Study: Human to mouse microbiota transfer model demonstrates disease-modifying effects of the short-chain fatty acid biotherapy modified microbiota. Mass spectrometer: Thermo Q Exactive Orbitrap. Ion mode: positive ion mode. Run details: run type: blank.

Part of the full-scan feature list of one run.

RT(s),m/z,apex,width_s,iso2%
224,125.0599,9.4e4,9,-
225,322.2384,3.5e5,20,-
225,291.2171,2.3e5,25,-
225,239.1631,2.0e5,60,-
225,217.1804,1.9e5,22,-
225,117.0548,1.4e5,14,-
225,317.2116,1.3e5,12,-
225,143.1070,1.3e5,26,-
225,365.3461,1.2e5,12,-
225,185.1543,3.7e5,70,-
225,121.0286,2.3e5,38,-
225,340.2167,2.3e5,10,-
225,215.1648,2.2e5,72,-
225,275.2234,1.4e5,22,-
225,183.1499,1.4e5,15,-
225,342.2661,1.1e5,8,-
225,156.1500,9.9e4,18,-
225,240.1963,9.7e4,4,-
226,320.2435,2.2e5,37,-
226,180.1151,2.0e5,42,-
226,265.1436,1.7e5,12,-
226,184.0611,9.9e4,6,-
227,272.1858,3.2e5,10,-
227,167.1435,1.6e5,11,-
227,214.2173,1.3e5,15,-
227,244.1545,1.2e5,12,-
227,289.2579,1.0e5,18,-
228,255.1592,3.2e5,8,-
228,326.2332,1.5e5,9,-
228,226.9050,1.4e5,30,-
228,183.1748,1.2e5,9,-
228,536.2098,1.2e5,16,-
228,259.2050,1.2e5,16,-
228,270.2065,1.0e5,8,-
228,217.1591,1.0e5,7,-
229,267.1723,3.1e5,60,-
229,157.1228,3.0e5,38,-
229,327.0086,2.2e5,34,-
229,273.2233,1.5e5,21,-
229,128.9587,1.2e5,8,-
229,141.0913,1.2e5,6,-
229,261.2429,1.2e5,8,-
229,152.0709,1.1e5,14,-
230,437.3742,4.6e5,63,-
230,291.2536,4.4e5,52,-
230,183.1385,3.4e5,55,-
230,254.2119,2.3e5,12,-
230,233.1751,2.0e5,28,-
230,441.3707,1.8e5,69,-
230,294.2061,1.8e5,65,-
230,187.1337,1.4e5,14,-
230,201.1763,1.2e5,11,-
231,151.1485,2.5e5,24,-
231,269.1751,1.6e5,26,-
231,348.3475,1.6e5,71,-
231,300.2040,1.6e5,7,-
231,343.1547,1.5e5,19,-
231,99.0442,1.4e5,13,-
231,213.1596,1.3e5,8,-
231,381.3128,1.2e5,7,-
231,358.9187,1.1e5,7,-
232,272.2223,3.9e5,15,-
232,256.2275,3.6e5,61,-
232,210.1941,2.3e5,26,-
232,245.0787,1.7e5,20,-
232,195.0658,1.6e5,20,-
232,163.0394,1.3e5,12,-
232,336.3275,1.2e5,38,-
233,316.3215,3.1e5,35,-
233,251.1280,2.7e5,10,-
233,288.1598,1.6e5,12,-
233,235.1549,1.5e5,24,-
233,332.1870,1.3e5,20,-
234,193.1592,3.6e5,59,-
234,155.1182,3.0e5,17,-
234,175.1487,2.2e5,61,-
234,266.2331,2.0e5,26,-
234,243.1594,1.9e5,68,-
234,221.1390,1.6e5,11,-
234,199.0972,1.4e5,11,-
234,309.2279,1.4e5,10,-
234,201.2051,1.2e5,24,-
234,310.2057,1.1e5,19,-
234,137.0965,1.1e5,9,-
234,429.0894,9.3e4,6,-
235,154.0978,4.3e5,4,-
235,113.0712,4.1e5,5,-
235,207.1931,3.4e5,7,-
235,214.1527,3.4e5,23,-
235,124.0872,2.9e5,15,-
235,175.0971,2.6e5,30,-
235,125.0712,1.9e5,18,-
235,223.1697,1.8e5,22,-
235,216.1237,1.5e5,18,-
235,268.1913,1.5e5,47,-
235,253.1437,1.4e5,28,-
235,114.0550,1.3e5,7,-
235,244.1552,1.3e5,6,-
235,159.1513,1.3e5,16,-
236,125.0964,2.7e5,72,-
